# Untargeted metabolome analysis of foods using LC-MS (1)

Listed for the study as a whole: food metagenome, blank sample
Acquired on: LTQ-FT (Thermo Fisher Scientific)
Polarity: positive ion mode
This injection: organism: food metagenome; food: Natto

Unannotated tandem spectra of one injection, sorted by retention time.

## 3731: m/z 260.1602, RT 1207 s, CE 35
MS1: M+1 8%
# ProductMz	rel_int
129.0732	1
142.1009	2
142.9959	1
146.9815	3
184.9836	3
242.1419	100
243.0748	88
250.9011	2

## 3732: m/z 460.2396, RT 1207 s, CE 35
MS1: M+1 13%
# ProductMz	rel_int
169.1289	3
185.1080	2
197.0514	8
215.1615	2
217.2606	2
218.1762	6
231.1188	2
243.0357	2
244.1573	2
246.1853	29
276.1926	2
284.1859	11
299.1463	1
313.2165	7
314.2466	4
323.3245	3
327.3902	2
328.1999	2
341.2870	14
343.2002	7
352.3565	2
353.7750	1
359.2353	2
361.2112	46
373.2698	2
398.3608	18
403.0737	4
409.5010	2
424.2354	7
425.3260	2
441.2635	5
442.2660	100
443.3680	1
450.4215	4
451.4534	3
452.1925	3

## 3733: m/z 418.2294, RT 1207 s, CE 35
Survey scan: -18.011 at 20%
# ProductMz	rel_int
230.1128	5
231.1117	2
248.0850	7
285.2321	2
299.1380	16
305.2314	1
382.2263	2
383.2971	3
400.2552	100
401.3341	4
409.1300	1

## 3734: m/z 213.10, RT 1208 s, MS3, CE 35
# ProductMz	rel_int
86.1074	1
185.0508	100

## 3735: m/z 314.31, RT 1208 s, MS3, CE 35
# ProductMz	rel_int
130.0833	1
185.1378	2
201.1162	100
213.0643	4
215.1368	18
225.1543	2
229.1892	8
243.2195	75
267.3788	2
296.2975	1
305.2784	1
306.2183	1

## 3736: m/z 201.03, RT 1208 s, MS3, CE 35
# ProductMz	rel_int
155.0238	5
172.0260	6
173.0489	100
183.0618	3
183.9958	1

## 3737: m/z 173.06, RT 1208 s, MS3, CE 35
# ProductMz	rel_int
69.9300	2
71.8792	2
85.9661	37
86.9817	100
88.9040	2
111.8516	2
116.9628	9
128.0169	65
143.0529	7
155.0328	6
155.9811	5

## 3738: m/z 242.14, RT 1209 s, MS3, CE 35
# ProductMz	rel_int
82.8377	7
129.0659	8
196.1700	100
224.0830	5
225.1461	2

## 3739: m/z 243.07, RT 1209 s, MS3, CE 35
# ProductMz	rel_int
82.8829	1
128.9757	1
131.9734	12
195.2137	1
196.2924	22
197.1679	100
215.2362	1
225.0624	69
226.1656	2

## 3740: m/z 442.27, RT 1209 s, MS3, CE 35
# ProductMz	rel_int
158.9864	5
184.0751	2
184.9419	1
197.0720	4
199.0108	4
201.7782	1
209.1627	4
215.2589	2
216.9797	1
227.9280	3
236.1931	1
237.1398	6
242.0914	5
246.1547	28
266.2000	8
284.1520	3
296.0936	2
299.1749	3
313.2112	3
323.3105	5
324.5028	2
341.1102	22
342.9874	8
373.3133	4
380.2899	11
381.3178	2
398.2492	100
406.2256	3
407.4800	2
414.0787	1
424.2848	41

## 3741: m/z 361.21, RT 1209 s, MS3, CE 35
# ProductMz	rel_int
109.1879	2
157.0656	7
159.2053	2
185.0289	27
201.9839	2
224.1159	10
228.2392	2
242.1395	23
246.1467	12
256.1786	1
260.1216	3
264.0791	8
274.1696	32
299.3072	16
325.1240	6
343.1463	100

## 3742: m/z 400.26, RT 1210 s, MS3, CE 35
# ProductMz	rel_int
129.1119	2
169.9237	2
171.0479	3
186.1021	2
187.9961	1
212.0723	23
213.1143	44
226.1974	1
230.1358	65
254.1729	1
270.1933	7
271.1883	3
272.2524	3
287.2170	25
299.1993	25
339.1982	9
356.3330	3
365.2173	5
382.4411	37
383.3305	100

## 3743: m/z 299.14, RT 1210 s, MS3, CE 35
# ProductMz	rel_int
86.0619	7
101.0223	60
129.1297	9
142.9286	11
154.0964	2
155.1325	2
170.9456	100
188.1405	10
245.2996	1
254.3121	17
255.4124	2
271.1109	62
281.1204	3
282.2952	62

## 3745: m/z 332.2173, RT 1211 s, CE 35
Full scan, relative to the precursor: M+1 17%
# ProductMz	rel_int
185.0124	7
199.0671	7
213.0055	100
227.1337	1
243.0544	3
314.2749	71
322.8530	2

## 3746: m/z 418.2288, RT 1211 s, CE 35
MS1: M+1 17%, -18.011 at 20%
# ProductMz	rel_int
230.1279	4
231.0870	1
248.1617	7
299.0892	21
304.9877	1
382.2152	3
383.3065	4
400.2238	100
401.2779	6

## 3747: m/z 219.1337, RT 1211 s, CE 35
# ProductMz	rel_int
85.9609	1
131.9738	41
173.0748	79
201.0152	100
201.9395	2

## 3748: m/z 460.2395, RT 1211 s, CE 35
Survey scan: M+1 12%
# ProductMz	rel_int
159.0507	2
169.0205	2
185.0533	1
197.0002	7
200.1016	1
215.1554	2
218.0473	6
231.2691	1
234.1966	1
236.9391	1
242.2293	2
246.0996	22
247.2947	1
248.1437	1
284.2059	10
299.2077	2
313.1729	10
314.2454	4
323.1978	4
326.8648	1
341.2455	20
343.0811	8
347.0302	1
353.3992	1
359.2089	1
361.1853	50
370.4310	1
373.3698	2
398.3577	17
402.9001	3
424.2516	5
441.6510	11
442.2936	100
443.2588	2
450.4740	5
451.4952	3

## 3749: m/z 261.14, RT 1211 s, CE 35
# ProductMz	rel_int
86.0344	9
102.0205	1
129.9885	4
147.9518	100
215.1645	5
226.0464	4
242.2461	11
243.1411	68
244.1902	18
251.7927	2
252.8286	1

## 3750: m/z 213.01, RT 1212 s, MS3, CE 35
# ProductMz	rel_int
185.1358	100

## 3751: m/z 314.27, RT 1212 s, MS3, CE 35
# ProductMz	rel_int
130.0289	1
184.9888	1
201.1552	100
212.9165	3
215.1444	11
225.0505	1
229.1600	12
243.1282	73
267.1311	1
269.1275	1
291.6808	1
296.2911	2

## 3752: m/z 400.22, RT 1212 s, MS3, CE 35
# ProductMz	rel_int
168.9572	1
171.0085	3
186.1250	1
187.0861	2
212.0536	32
213.0636	45
226.1936	3
230.1422	43
253.1444	1
270.1482	9
271.2871	3
272.2012	2
281.2531	1
287.2220	24
299.2053	25
311.3640	1
338.4722	1
339.2458	4
356.2494	3
365.2873	7
382.4145	28
383.3374	100

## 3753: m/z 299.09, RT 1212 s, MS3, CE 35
# ProductMz	rel_int
86.0374	6
100.9521	55
128.9766	4
142.8614	5
154.0508	4
155.2905	6
171.0201	100
172.1496	8
186.0768	8
188.0034	7
199.0629	1
254.1842	3
271.0195	63
282.2895	41

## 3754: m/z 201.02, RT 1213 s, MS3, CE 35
# ProductMz	rel_int
85.9369	1
155.0454	6
172.0677	6
172.9986	100
182.9284	2
183.9208	2

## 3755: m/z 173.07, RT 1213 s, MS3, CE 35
# ProductMz	rel_int
59.6543	3
69.9744	5
86.0117	50
86.9873	100
97.8431	2
104.9323	2
116.9928	4
128.0314	64
142.9869	11
155.0450	5
156.0939	13

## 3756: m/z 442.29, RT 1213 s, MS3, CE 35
# ProductMz	rel_int
117.9059	2
159.0950	3
183.9807	5
197.0896	3
209.0085	7
209.7302	4
211.0165	3
217.0676	5
228.0862	4
236.3017	2
237.0501	10
242.1038	7
243.4429	2
246.1326	36
259.1598	2
266.2614	11
269.0029	4
283.9870	3
299.2365	15
313.2561	12
323.2121	15
324.2422	5
337.4907	2
341.1411	36
343.1723	32
357.2119	2
365.5712	7
372.2545	3
373.2432	6
380.2458	10
398.4011	100
407.2755	2
414.2441	3
419.7259	7
424.3059	74
425.2340	4

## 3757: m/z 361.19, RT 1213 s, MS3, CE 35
# ProductMz	rel_int
119.9008	1
157.1674	9
158.9545	2
167.1532	1
177.2108	1
185.0373	24
224.1638	5
242.1715	24
246.0915	3
255.9766	1
260.4714	3
263.9977	10
274.2166	26
279.4263	2
281.2468	2
299.2318	8
325.2171	9
343.2645	100

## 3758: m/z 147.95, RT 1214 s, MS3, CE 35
# ProductMz	rel_int
83.9482	1
101.9114	18
129.9951	100

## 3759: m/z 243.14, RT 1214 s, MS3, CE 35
# ProductMz	rel_int
83.9948	5
86.0051	5
130.0654	2
131.7010	3
171.0531	1
181.1297	1
194.6399	2
197.1281	100
199.1184	2
215.1348	32
225.0715	39
226.1098	41

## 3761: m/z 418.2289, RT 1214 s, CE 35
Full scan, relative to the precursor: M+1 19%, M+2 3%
# ProductMz	rel_int
230.1996	4
231.1778	2
248.1453	7
287.2150	1
299.1628	22
305.1429	2
382.2800	1
383.2705	2
400.2354	100
401.1820	4

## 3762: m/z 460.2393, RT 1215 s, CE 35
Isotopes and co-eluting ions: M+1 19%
# ProductMz	rel_int
159.1247	3
169.0721	1
184.9913	2
197.0520	10
215.2389	1
218.2274	2
228.0855	2
237.1218	1
240.2604	1
242.1433	2
243.1387	1
246.1298	30
247.0594	1
258.1140	3
276.1912	2
284.2241	13
313.3307	7
314.2763	3
323.2164	3
327.1936	1
341.2477	21
343.1827	10
359.2685	3
361.2996	53
373.1712	2
380.1940	1
397.6606	1
398.3564	17
402.9614	1
414.2946	2
416.2354	2
424.2675	7
442.2921	100
443.5020	2
449.8452	1
451.9252	2
